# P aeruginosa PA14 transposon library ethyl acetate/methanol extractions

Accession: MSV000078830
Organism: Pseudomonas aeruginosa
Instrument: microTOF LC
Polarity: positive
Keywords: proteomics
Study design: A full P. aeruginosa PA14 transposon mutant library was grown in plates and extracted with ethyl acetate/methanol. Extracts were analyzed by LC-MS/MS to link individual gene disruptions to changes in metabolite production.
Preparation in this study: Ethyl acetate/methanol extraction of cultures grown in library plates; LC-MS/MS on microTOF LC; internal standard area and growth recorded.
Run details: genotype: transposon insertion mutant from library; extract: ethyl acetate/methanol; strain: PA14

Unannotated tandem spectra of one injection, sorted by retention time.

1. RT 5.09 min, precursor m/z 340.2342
Ion at 144.085, int. 27
Ion at 158.063, int. 45
Ion at 159.067, int. 100
Ion at 172.074, int. 40
Ion at 174.054, int. 36
Ion at 176.070, int. 24
Ion at 184.076, int. 55
Ion at 188.075, int. 25
Ion at 196.076, int. 22
Ion at 199.093, int. 21
Ion at 200.097, int. 33
Ion at 214.101, int. 21
Ion at 238.126, int. 23
Ion at 252.134, int. 27

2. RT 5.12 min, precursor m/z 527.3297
Ion at 169.047, int. 13
Ion at 187.062, int. 5
Ion at 211.132, int. 46
Ion at 237.151, int. 3
Ion at 248.061, int. 3
Ion at 253.137, int. 3
Ion at 260.173, int. 4
Ion at 357.188, int. 62
Ion at 358.193, int. 13
Ion at 359.187, int. 3
Ion at 363.240, int. 3
Ion at 381.260, int. 100
Ion at 382.266, int. 23
Ion at 383.270, int. 5

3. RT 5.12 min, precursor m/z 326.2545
Ion at 146.058, int. 7
Ion at 159.070, int. 30
Ion at 160.072, int. 9
Ion at 172.074, int. 85
Ion at 173.081, int. 10
Ion at 174.087, int. 7
Ion at 183.064, int. 8
Ion at 184.077, int. 16
Ion at 185.080, int. 10
Ion at 186.090, int. 12
Ion at 198.089, int. 30
Ion at 199.093, int. 20
Ion at 200.100, int. 7
Ion at 324.230, int. 100

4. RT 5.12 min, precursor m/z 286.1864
Ion at 116.065, int. 9
Ion at 143.076, int. 8
Ion at 146.060, int. 25
Ion at 159.068, int. 14
Ion at 160.050, int. 11
Ion at 174.058, int. 12
Ion at 175.064, int. 94
Ion at 186.057, int. 100
Ion at 187.057, int. 14
Ion at 188.070, int. 29
Ion at 201.078, int. 8
Ion at 214.074, int. 9
Ion at 216.103, int. 7
Ion at 228.090, int. 9

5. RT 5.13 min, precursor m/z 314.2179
Ion at 146.069, int. 28
Ion at 147.061, int. 30
Ion at 154.066, int. 26
Ion at 159.066, int. 54
Ion at 160.075, int. 25
Ion at 172.078, int. 24
Ion at 174.057, int. 23
Ion at 175.069, int. 57
Ion at 176.069, int. 34
Ion at 186.055, int. 28
Ion at 188.071, int. 100
Ion at 200.075, int. 30
Ion at 245.114, int. 33
Ion at 312.209, int. 45

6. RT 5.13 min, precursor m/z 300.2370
Ion at 132.073, int. 6
Ion at 146.058, int. 6
Ion at 159.068, int. 38
Ion at 168.077, int. 6
Ion at 172.077, int. 42
Ion at 173.074, int. 17
Ion at 184.081, int. 21
Ion at 185.078, int. 20
Ion at 186.092, int. 13
Ion at 201.072, int. 7
Ion at 214.084, int. 7
Ion at 227.096, int. 8
Ion at 228.090, int. 9
Ion at 298.216, int. 100

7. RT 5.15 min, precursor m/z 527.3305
Ion at 137.131, int. 3
Ion at 158.997, int. 2
Ion at 169.044, int. 9
Ion at 187.055, int. 9
Ion at 209.086, int. 3
Ion at 211.130, int. 91
Ion at 212.132, int. 2
Ion at 237.809, int. 4
Ion at 318.133, int. 3
Ion at 357.187, int. 66
Ion at 358.192, int. 17
Ion at 359.194, int. 3
Ion at 381.259, int. 100
Ion at 382.265, int. 14

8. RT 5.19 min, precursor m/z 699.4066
Ion at 169.048, int. 8
Ion at 197.124, int. 8
Ion at 211.128, int. 14
Ion at 315.107, int. 51
Ion at 333.119, int. 11
Ion at 357.188, int. 7
Ion at 407.277, int. 59
Ion at 408.277, int. 23
Ion at 409.294, int. 23
Ion at 503.240, int. 36
Ion at 553.336, int. 25
Ion at 554.341, int. 17
Ion at 555.366, int. 7
Ion at 699.397, int. 100

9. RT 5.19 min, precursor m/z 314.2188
Ion at 146.065, int. 14
Ion at 160.067, int. 14
Ion at 175.064, int. 96
Ion at 184.071, int. 15
Ion at 185.010, int. 24
Ion at 186.058, int. 21
Ion at 188.070, int. 33
Ion at 200.068, int. 23
Ion at 213.078, int. 17
Ion at 227.101, int. 30
Ion at 245.106, int. 18
Ion at 296.335, int. 29
Ion at 312.203, int. 40
Ion at 314.219, int. 100

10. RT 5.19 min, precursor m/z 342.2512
Ion at 130.060, int. 24
Ion at 158.061, int. 36
Ion at 159.066, int. 61
Ion at 172.075, int. 100
Ion at 175.073, int. 49
Ion at 185.085, int. 24
Ion at 186.091, int. 37
Ion at 187.088, int. 26
Ion at 200.106, int. 43
Ion at 224.954, int. 28
Ion at 228.143, int. 26
Ion at 268.165, int. 22
Ion at 324.233, int. 22
Ion at 325.233, int. 29

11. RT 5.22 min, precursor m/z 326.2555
Ion at 159.069, int. 49
Ion at 160.074, int. 8
Ion at 168.077, int. 4
Ion at 172.077, int. 100
Ion at 173.081, int. 27
Ion at 183.069, int. 6
Ion at 184.075, int. 20
Ion at 185.080, int. 15
Ion at 186.091, int. 14
Ion at 198.094, int. 22
Ion at 199.096, int. 4
Ion at 200.107, int. 11
Ion at 210.093, int. 4
Ion at 324.234, int. 71

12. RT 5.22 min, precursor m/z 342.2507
Ion at 158.062, int. 15
Ion at 159.069, int. 100
Ion at 160.077, int. 20
Ion at 162.059, int. 13
Ion at 163.058, int. 12
Ion at 172.078, int. 56
Ion at 173.086, int. 27
Ion at 175.065, int. 25
Ion at 186.091, int. 25
Ion at 226.122, int. 14
Ion at 228.137, int. 15
Ion at 230.117, int. 18
Ion at 244.133, int. 13
Ion at 324.234, int. 38

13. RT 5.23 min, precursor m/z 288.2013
Ion at 146.066, int. 4
Ion at 160.068, int. 4
Ion at 162.047, int. 4
Ion at 174.054, int. 6
Ion at 175.062, int. 37
Ion at 176.053, int. 4
Ion at 186.056, int. 32
Ion at 187.059, int. 7
Ion at 188.071, int. 9
Ion at 190.074, int. 5
Ion at 200.071, int. 4
Ion at 202.101, int. 4
Ion at 286.180, int. 35
Ion at 288.199, int. 100

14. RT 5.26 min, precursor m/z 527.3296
Ion at 85.027, int. 3
Ion at 169.049, int. 5
Ion at 187.059, int. 5
Ion at 211.132, int. 44
Ion at 212.139, int. 6
Ion at 213.139, int. 2
Ion at 245.040, int. 2
Ion at 357.193, int. 50
Ion at 358.194, int. 4
Ion at 359.198, int. 2
Ion at 381.261, int. 75
Ion at 382.271, int. 13
Ion at 383.264, int. 3
Ion at 527.322, int. 100

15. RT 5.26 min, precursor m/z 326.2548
Ion at 146.027, int. 4
Ion at 159.070, int. 22
Ion at 160.069, int. 11
Ion at 172.077, int. 33
Ion at 173.085, int. 8
Ion at 175.065, int. 3
Ion at 182.095, int. 4
Ion at 184.073, int. 15
Ion at 185.086, int. 10
Ion at 192.030, int. 5
Ion at 198.095, int. 13
Ion at 210.084, int. 4
Ion at 324.240, int. 25
Ion at 326.250, int. 100

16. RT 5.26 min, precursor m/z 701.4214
Ion at 211.132, int. 19
Ion at 239.158, int. 8
Ion at 315.102, int. 23
Ion at 316.109, int. 12
Ion at 333.121, int. 22
Ion at 357.193, int. 9
Ion at 407.287, int. 10
Ion at 409.294, int. 67
Ion at 410.293, int. 17
Ion at 503.247, int. 20
Ion at 555.374, int. 10
Ion at 602.360, int. 10
Ion at 699.421, int. 16
Ion at 701.411, int. 100

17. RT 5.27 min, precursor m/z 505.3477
Ion at 83.087, int. 2
Ion at 85.027, int. 4
Ion at 95.086, int. 3
Ion at 97.065, int. 2
Ion at 107.090, int. 4
Ion at 111.115, int. 6
Ion at 115.078, int. 3
Ion at 135.118, int. 32
Ion at 153.128, int. 100
Ion at 154.133, int. 9
Ion at 171.138, int. 45
Ion at 172.140, int. 5
Ion at 189.148, int. 3
Ion at 421.224, int. 4

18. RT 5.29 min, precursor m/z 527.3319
Ion at 169.048, int. 8
Ion at 187.056, int. 9
Ion at 193.124, int. 3
Ion at 211.131, int. 94
Ion at 212.134, int. 7
Ion at 263.117, int. 5
Ion at 357.188, int. 85
Ion at 358.194, int. 16
Ion at 363.235, int. 2
Ion at 381.261, int. 100
Ion at 382.262, int. 24
Ion at 383.270, int. 6
Ion at 391.178, int. 2

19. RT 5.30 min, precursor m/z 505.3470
Ion at 97.067, int. 5
Ion at 107.087, int. 3
Ion at 109.109, int. 3
Ion at 135.116, int. 23
Ion at 136.121, int. 2
Ion at 153.128, int. 100
Ion at 154.132, int. 8
Ion at 171.138, int. 49
Ion at 172.141, int. 5

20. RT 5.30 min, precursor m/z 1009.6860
Ion at 111.046, int. 5
Ion at 135.117, int. 8
Ion at 153.127, int. 56
Ion at 154.129, int. 4
Ion at 171.138, int. 100
Ion at 172.141, int. 10
Ion at 189.149, int. 32
Ion at 190.150, int. 3
Ion at 239.090, int. 7
Ion at 275.113, int. 4
Ion at 293.124, int. 8
Ion at 341.270, int. 16
Ion at 359.278, int. 21
Ion at 360.284, int. 5

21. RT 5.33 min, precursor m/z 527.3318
Ion at 169.051, int. 10
Ion at 187.056, int. 9
Ion at 211.133, int. 61
Ion at 212.133, int. 8
Ion at 229.147, int. 3
Ion at 250.124, int. 4
Ion at 326.302, int. 3
Ion at 357.190, int. 95
Ion at 358.194, int. 14
Ion at 359.191, int. 2
Ion at 381.262, int. 100
Ion at 382.263, int. 21
Ion at 383.268, int. 4
Ion at 510.318, int. 2

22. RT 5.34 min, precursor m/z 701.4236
Ion at 187.219, int. 8
Ion at 315.103, int. 95
Ion at 316.108, int. 10
Ion at 334.116, int. 11
Ion at 358.168, int. 8
Ion at 409.291, int. 56
Ion at 410.296, int. 17
Ion at 411.286, int. 8
Ion at 503.248, int. 21
Ion at 504.245, int. 10
Ion at 555.347, int. 36
Ion at 556.352, int. 23
Ion at 638.345, int. 9
Ion at 701.414, int. 100

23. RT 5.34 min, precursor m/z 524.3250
Ion at 85.027, int. 9
Ion at 169.047, int. 12
Ion at 171.130, int. 15
Ion at 177.162, int. 9
Ion at 187.062, int. 34
Ion at 211.128, int. 87
Ion at 245.029, int. 9
Ion at 263.122, int. 17
Ion at 283.113, int. 8
Ion at 311.145, int. 8
Ion at 329.153, int. 9
Ion at 357.190, int. 96
Ion at 381.262, int. 100
Ion at 522.078, int. 9

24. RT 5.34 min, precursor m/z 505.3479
Ion at 81.071, int. 4
Ion at 83.087, int. 5
Ion at 97.064, int. 10
Ion at 111.081, int. 7
Ion at 115.078, int. 8
Ion at 125.121, int. 5
Ion at 135.118, int. 35
Ion at 136.118, int. 4
Ion at 153.127, int. 100
Ion at 154.131, int. 4
Ion at 171.139, int. 71
Ion at 173.147, int. 4
Ion at 200.178, int. 4
Ion at 221.107, int. 4

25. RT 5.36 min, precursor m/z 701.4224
Ion at 85.027, int. 7
Ion at 200.178, int. 7
Ion at 211.134, int. 13
Ion at 263.101, int. 6
Ion at 315.108, int. 85
Ion at 316.104, int. 11
Ion at 317.102, int. 7
Ion at 333.118, int. 15
Ion at 409.294, int. 58
Ion at 409.803, int. 8
Ion at 410.292, int. 9
Ion at 503.250, int. 24
Ion at 555.353, int. 24
Ion at 701.413, int. 100

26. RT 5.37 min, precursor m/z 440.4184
Ion at 85.068, int. 8
Ion at 134.081, int. 11
Ion at 185.080, int. 7
Ion at 262.172, int. 8
Ion at 283.267, int. 66
Ion at 284.262, int. 11
Ion at 300.288, int. 38
Ion at 326.303, int. 13
Ion at 338.223, int. 10
Ion at 340.322, int. 100
Ion at 341.323, int. 34
Ion at 354.426, int. 8
Ion at 366.333, int. 8
Ion at 382.153, int. 13

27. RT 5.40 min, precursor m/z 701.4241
Ion at 169.044, int. 12
Ion at 211.136, int. 15
Ion at 239.158, int. 9
Ion at 315.108, int. 97
Ion at 316.111, int. 5
Ion at 333.116, int. 20
Ion at 357.187, int. 8
Ion at 409.292, int. 100
Ion at 410.293, int. 31
Ion at 411.296, int. 8
Ion at 503.248, int. 31
Ion at 504.234, int. 6
Ion at 531.277, int. 8
Ion at 555.353, int. 28

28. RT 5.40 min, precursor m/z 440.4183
Ion at 102.092, int. 23
Ion at 155.178, int. 4
Ion at 166.157, int. 5
Ion at 184.144, int. 6
Ion at 221.231, int. 5
Ion at 240.066, int. 6
Ion at 283.262, int. 100
Ion at 284.262, int. 14
Ion at 285.275, int. 14
Ion at 300.290, int. 15
Ion at 301.296, int. 9
Ion at 340.325, int. 90
Ion at 341.329, int. 9
Ion at 366.345, int. 4

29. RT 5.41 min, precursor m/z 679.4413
Ion at 129.055, int. 9
Ion at 135.115, int. 14
Ion at 153.051, int. 9
Ion at 153.128, int. 92
Ion at 154.131, int. 10
Ion at 163.147, int. 59
Ion at 171.059, int. 9
Ion at 171.138, int. 88
Ion at 181.158, int. 79
Ion at 189.148, int. 9
Ion at 199.169, int. 100
Ion at 239.094, int. 18
Ion at 257.100, int. 9
Ion at 293.123, int. 14

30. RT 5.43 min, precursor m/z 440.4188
Ion at 85.068, int. 9
Ion at 95.088, int. 8
Ion at 102.095, int. 17
Ion at 184.067, int. 5
Ion at 283.265, int. 72
Ion at 284.274, int. 18
Ion at 300.294, int. 24
Ion at 340.326, int. 100
Ion at 341.142, int. 4
Ion at 341.325, int. 27
Ion at 366.346, int. 10
Ion at 367.677, int. 6
Ion at 384.353, int. 9
Ion at 385.350, int. 7

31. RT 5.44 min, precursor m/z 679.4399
Ion at 83.087, int. 32
Ion at 125.057, int. 26
Ion at 135.120, int. 27
Ion at 147.069, int. 17
Ion at 153.127, int. 98
Ion at 154.132, int. 25
Ion at 163.149, int. 73
Ion at 164.158, int. 29
Ion at 171.138, int. 56
Ion at 181.159, int. 98
Ion at 199.168, int. 100
Ion at 239.093, int. 25
Ion at 275.110, int. 21
Ion at 293.126, int. 19

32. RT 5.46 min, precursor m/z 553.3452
Ion at 169.049, int. 9
Ion at 187.058, int. 16
Ion at 200.178, int. 8
Ion at 211.130, int. 40
Ion at 239.170, int. 7
Ion at 286.221, int. 9
Ion at 357.188, int. 100
Ion at 358.190, int. 9
Ion at 385.214, int. 14
Ion at 407.278, int. 60
Ion at 408.274, int. 14
Ion at 409.299, int. 20
Ion at 441.248, int. 7
Ion at 551.314, int. 12

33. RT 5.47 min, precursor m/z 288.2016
Ion at 147.069, int. 17
Ion at 159.075, int. 21
Ion at 174.062, int. 22
Ion at 175.062, int. 93
Ion at 186.051, int. 85
Ion at 186.158, int. 24
Ion at 187.056, int. 20
Ion at 188.069, int. 23
Ion at 189.081, int. 23
Ion at 198.092, int. 14
Ion at 202.095, int. 16
Ion at 240.184, int. 16
Ion at 241.193, int. 17
Ion at 286.183, int. 100

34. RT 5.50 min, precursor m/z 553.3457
Ion at 169.054, int. 9
Ion at 211.131, int. 77
Ion at 212.136, int. 12
Ion at 237.151, int. 14
Ion at 251.133, int. 9
Ion at 254.895, int. 9
Ion at 357.190, int. 100
Ion at 358.199, int. 12
Ion at 383.198, int. 11
Ion at 407.279, int. 98
Ion at 408.284, int. 12
Ion at 409.130, int. 9
Ion at 409.291, int. 32
Ion at 410.294, int. 9

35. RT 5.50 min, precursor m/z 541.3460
Ion at 123.120, int. 15
Ion at 187.062, int. 24
Ion at 196.784, int. 18
Ion at 211.131, int. 55
Ion at 225.156, int. 24
Ion at 245.019, int. 17
Ion at 283.260, int. 53
Ion at 340.325, int. 100
Ion at 341.325, int. 33
Ion at 357.184, int. 65
Ion at 371.203, int. 47
Ion at 395.275, int. 78
Ion at 396.275, int. 22
Ion at 399.211, int. 17

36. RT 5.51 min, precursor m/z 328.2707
Ion at 159.073, int. 27
Ion at 160.067, int. 8
Ion at 166.058, int. 7
Ion at 172.072, int. 8
Ion at 184.079, int. 16
Ion at 185.054, int. 7
Ion at 187.079, int. 8
Ion at 252.083, int. 8
Ion at 296.898, int. 9
Ion at 298.195, int. 7
Ion at 305.159, int. 7
Ion at 312.192, int. 7
Ion at 326.244, int. 100
Ion at 326.378, int. 16

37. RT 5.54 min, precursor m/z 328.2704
Ion at 149.132, int. 9
Ion at 159.067, int. 31
Ion at 172.073, int. 15
Ion at 173.080, int. 18
Ion at 184.074, int. 23
Ion at 186.084, int. 11
Ion at 200.115, int. 10
Ion at 202.077, int. 15
Ion at 203.093, int. 10
Ion at 228.105, int. 9
Ion at 235.260, int. 15
Ion at 272.205, int. 10
Ion at 326.249, int. 100
Ion at 326.380, int. 10

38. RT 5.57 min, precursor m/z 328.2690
Ion at 149.133, int. 6
Ion at 159.071, int. 14
Ion at 172.076, int. 17
Ion at 173.080, int. 6
Ion at 175.074, int. 7
Ion at 182.058, int. 7
Ion at 184.078, int. 16
Ion at 186.092, int. 9
Ion at 199.102, int. 6
Ion at 200.098, int. 8
Ion at 246.079, int. 5
Ion at 326.245, int. 63
Ion at 326.363, int. 6
Ion at 328.265, int. 100

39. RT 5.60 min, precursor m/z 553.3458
Ion at 169.047, int. 10
Ion at 187.059, int. 4
Ion at 211.132, int. 65
Ion at 212.137, int. 5
Ion at 229.145, int. 3
Ion at 237.147, int. 3
Ion at 239.166, int. 2
Ion at 339.175, int. 3
Ion at 357.190, int. 81
Ion at 358.192, int. 10
Ion at 407.278, int. 100
Ion at 408.278, int. 28
Ion at 409.291, int. 11
Ion at 475.192, int. 3

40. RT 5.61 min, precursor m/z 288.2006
Ion at 146.064, int. 33
Ion at 147.067, int. 22
Ion at 159.062, int. 17
Ion at 172.075, int. 25
Ion at 174.056, int. 17
Ion at 175.061, int. 100
Ion at 176.065, int. 27
Ion at 186.057, int. 58
Ion at 188.059, int. 25
Ion at 190.083, int. 18
Ion at 191.051, int. 16
Ion at 200.107, int. 14
Ion at 220.995, int. 16
Ion at 286.185, int. 98

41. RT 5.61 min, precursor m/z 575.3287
Ion at 104.994, int. 14
Ion at 209.041, int. 5
Ion at 215.109, int. 6
Ion at 228.139, int. 5
Ion at 233.116, int. 13
Ion at 234.122, int. 6
Ion at 261.152, int. 5
Ion at 275.127, int. 5
Ion at 288.155, int. 5
Ion at 379.175, int. 100
Ion at 380.174, int. 16
Ion at 398.042, int. 8
Ion at 492.932, int. 5
Ion at 541.749, int. 7

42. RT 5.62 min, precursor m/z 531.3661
Ion at 81.072, int. 9
Ion at 95.088, int. 25
Ion at 111.080, int. 7
Ion at 111.127, int. 10
Ion at 135.120, int. 13
Ion at 136.126, int. 10
Ion at 137.134, int. 45
Ion at 153.127, int. 100
Ion at 161.132, int. 34
Ion at 162.134, int. 9
Ion at 171.140, int. 59
Ion at 179.142, int. 34
Ion at 181.168, int. 15
Ion at 199.167, int. 13

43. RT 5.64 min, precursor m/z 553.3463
Ion at 187.055, int. 10
Ion at 211.132, int. 57
Ion at 212.130, int. 15
Ion at 237.146, int. 10
Ion at 239.165, int. 11
Ion at 357.190, int. 100
Ion at 358.195, int. 9
Ion at 383.204, int. 19
Ion at 385.222, int. 9
Ion at 407.280, int. 52
Ion at 408.285, int. 19
Ion at 409.293, int. 50
Ion at 410.292, int. 8
Ion at 547.580, int. 9

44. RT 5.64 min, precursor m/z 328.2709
Ion at 159.069, int. 23
Ion at 160.074, int. 4
Ion at 172.071, int. 7
Ion at 173.088, int. 4
Ion at 183.091, int. 2
Ion at 184.078, int. 6
Ion at 185.085, int. 3
Ion at 186.087, int. 4
Ion at 231.075, int. 3
Ion at 270.179, int. 3
Ion at 273.142, int. 3
Ion at 298.108, int. 3
Ion at 326.245, int. 14
Ion at 328.267, int. 100

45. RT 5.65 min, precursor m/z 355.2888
Ion at 153.121, int. 41
Ion at 159.069, int. 39
Ion at 172.076, int. 74
Ion at 173.075, int. 36
Ion at 186.098, int. 26
Ion at 270.190, int. 41
Ion at 291.138, int. 31
Ion at 352.274, int. 100

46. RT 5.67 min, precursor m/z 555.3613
Ion at 169.049, int. 15
Ion at 187.057, int. 14
Ion at 211.130, int. 71
Ion at 212.134, int. 9
Ion at 237.144, int. 16
Ion at 239.164, int. 23
Ion at 357.189, int. 47
Ion at 358.193, int. 10
Ion at 385.217, int. 18
Ion at 407.271, int. 32
Ion at 408.281, int. 10
Ion at 409.297, int. 100
Ion at 410.304, int. 15
Ion at 553.341, int. 29

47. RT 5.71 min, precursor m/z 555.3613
Ion at 169.047, int. 6
Ion at 187.059, int. 10
Ion at 211.133, int. 37
Ion at 212.133, int. 10
Ion at 229.144, int. 6
Ion at 239.164, int. 21
Ion at 313.097, int. 10
Ion at 357.189, int. 54
Ion at 358.197, int. 11
Ion at 385.216, int. 17
Ion at 409.295, int. 100
Ion at 410.291, int. 34
Ion at 411.302, int. 9
Ion at 553.339, int. 9

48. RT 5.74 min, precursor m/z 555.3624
Ion at 169.045, int. 11
Ion at 211.132, int. 62
Ion at 212.135, int. 7
Ion at 239.160, int. 12
Ion at 240.155, int. 9
Ion at 352.438, int. 7
Ion at 357.186, int. 88
Ion at 358.186, int. 11
Ion at 362.974, int. 7
Ion at 369.182, int. 8
Ion at 385.216, int. 23
Ion at 386.216, int. 11
Ion at 409.291, int. 100
Ion at 410.299, int. 18

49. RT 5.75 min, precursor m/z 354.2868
Ion at 156.093, int. 16
Ion at 159.068, int. 35
Ion at 172.077, int. 100
Ion at 173.081, int. 30
Ion at 183.074, int. 19
Ion at 185.118, int. 20
Ion at 186.087, int. 15
Ion at 197.133, int. 17
Ion at 200.107, int. 19
Ion at 218.076, int. 19
Ion at 298.207, int. 23
Ion at 352.277, int. 17

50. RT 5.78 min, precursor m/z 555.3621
Ion at 169.053, int. 6
Ion at 187.057, int. 4
Ion at 210.046, int. 4
Ion at 211.131, int. 37
Ion at 239.164, int. 19
Ion at 286.189, int. 6
Ion at 340.317, int. 6
Ion at 357.187, int. 63
Ion at 358.196, int. 10
Ion at 385.220, int. 15
Ion at 406.183, int. 4
Ion at 409.292, int. 71
Ion at 410.293, int. 21
Ion at 555.355, int. 100

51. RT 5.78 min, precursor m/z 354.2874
Ion at 159.069, int. 68
Ion at 172.073, int. 100
Ion at 174.989, int. 19
Ion at 186.085, int. 22
Ion at 187.097, int. 28
Ion at 228.139, int. 12
Ion at 270.190, int. 26
Ion at 352.250, int. 21

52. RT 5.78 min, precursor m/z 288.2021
Ion at 158.050, int. 18
Ion at 159.069, int. 11
Ion at 174.056, int. 42
Ion at 175.061, int. 100
Ion at 176.070, int. 26
Ion at 186.053, int. 71
Ion at 188.075, int. 24
Ion at 189.073, int. 19
Ion at 190.082, int. 15
Ion at 198.092, int. 12
Ion at 200.075, int. 19
Ion at 201.081, int. 11
Ion at 202.090, int. 25
Ion at 286.185, int. 72

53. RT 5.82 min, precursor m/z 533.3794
Ion at 85.032, int. 6
Ion at 97.068, int. 7
Ion at 107.084, int. 9
Ion at 111.111, int. 11
Ion at 125.092, int. 6
Ion at 135.116, int. 42
Ion at 136.121, int. 6
Ion at 153.127, int. 100
Ion at 154.132, int. 8
Ion at 163.148, int. 47
Ion at 171.138, int. 49
Ion at 181.160, int. 64
Ion at 182.160, int. 7
Ion at 199.168, int. 47

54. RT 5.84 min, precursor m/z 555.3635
Ion at 169.049, int. 12
Ion at 187.058, int. 13
Ion at 211.131, int. 100
Ion at 212.137, int. 11
Ion at 239.163, int. 27
Ion at 283.259, int. 6
Ion at 340.322, int. 14
Ion at 357.190, int. 97
Ion at 358.190, int. 7
Ion at 370.334, int. 4
Ion at 385.225, int. 20
Ion at 409.293, int. 92
Ion at 410.297, int. 34
Ion at 411.303, int. 7

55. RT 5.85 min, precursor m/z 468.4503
Ion at 79.058, int. 5
Ion at 85.068, int. 5
Ion at 102.092, int. 6
Ion at 123.118, int. 5
Ion at 146.058, int. 5
Ion at 236.965, int. 5
Ion at 310.314, int. 5
Ion at 311.295, int. 56
Ion at 312.287, int. 6
Ion at 313.297, int. 6
Ion at 328.319, int. 14
Ion at 329.334, int. 11
Ion at 368.351, int. 100
Ion at 369.356, int. 23

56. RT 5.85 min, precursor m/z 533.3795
Ion at 97.073, int. 6
Ion at 101.058, int. 5
Ion at 107.087, int. 14
Ion at 111.090, int. 8
Ion at 121.097, int. 8
Ion at 135.115, int. 29
Ion at 153.129, int. 64
Ion at 163.149, int. 100
Ion at 164.147, int. 8
Ion at 171.137, int. 40
Ion at 172.142, int. 19
Ion at 181.159, int. 68
Ion at 182.162, int. 22
Ion at 199.171, int. 25

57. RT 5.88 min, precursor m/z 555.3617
Ion at 173.197, int. 12
Ion at 187.063, int. 13
Ion at 211.127, int. 38
Ion at 239.163, int. 26
Ion at 283.270, int. 12
Ion at 327.133, int. 10
Ion at 340.324, int. 42
Ion at 341.330, int. 11
Ion at 357.188, int. 64
Ion at 358.188, int. 13
Ion at 385.219, int. 19
Ion at 386.219, int. 10
Ion at 409.293, int. 100
Ion at 410.295, int. 30

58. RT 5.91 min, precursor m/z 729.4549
Ion at 169.048, int. 13
Ion at 187.054, int. 19
Ion at 239.177, int. 17
Ion at 315.107, int. 60
Ion at 333.119, int. 25
Ion at 371.365, int. 12
Ion at 385.219, int. 13
Ion at 437.326, int. 66
Ion at 438.318, int. 33
Ion at 439.340, int. 11
Ion at 519.969, int. 16
Ion at 583.374, int. 58
Ion at 621.803, int. 11
Ion at 729.444, int. 100

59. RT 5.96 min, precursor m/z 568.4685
Ion at 95.088, int. 11
Ion at 102.090, int. 9
Ion at 234.128, int. 7
Ion at 284.200, int. 10
Ion at 285.252, int. 7
Ion at 311.309, int. 12
Ion at 312.305, int. 15
Ion at 313.309, int. 9
Ion at 355.268, int. 7
Ion at 357.193, int. 12
Ion at 368.355, int. 100
Ion at 369.359, int. 29
Ion at 450.482, int. 8
Ion at 505.278, int. 7

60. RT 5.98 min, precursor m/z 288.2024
Ion at 146.059, int. 6
Ion at 147.069, int. 6
Ion at 172.067, int. 8
Ion at 174.055, int. 6
Ion at 175.066, int. 63
Ion at 176.066, int. 7
Ion at 186.057, int. 49
Ion at 187.046, int. 6
Ion at 188.075, int. 5
Ion at 197.080, int. 6
Ion at 200.071, int. 8
Ion at 201.080, int. 12
Ion at 286.182, int. 33
Ion at 288.198, int. 100
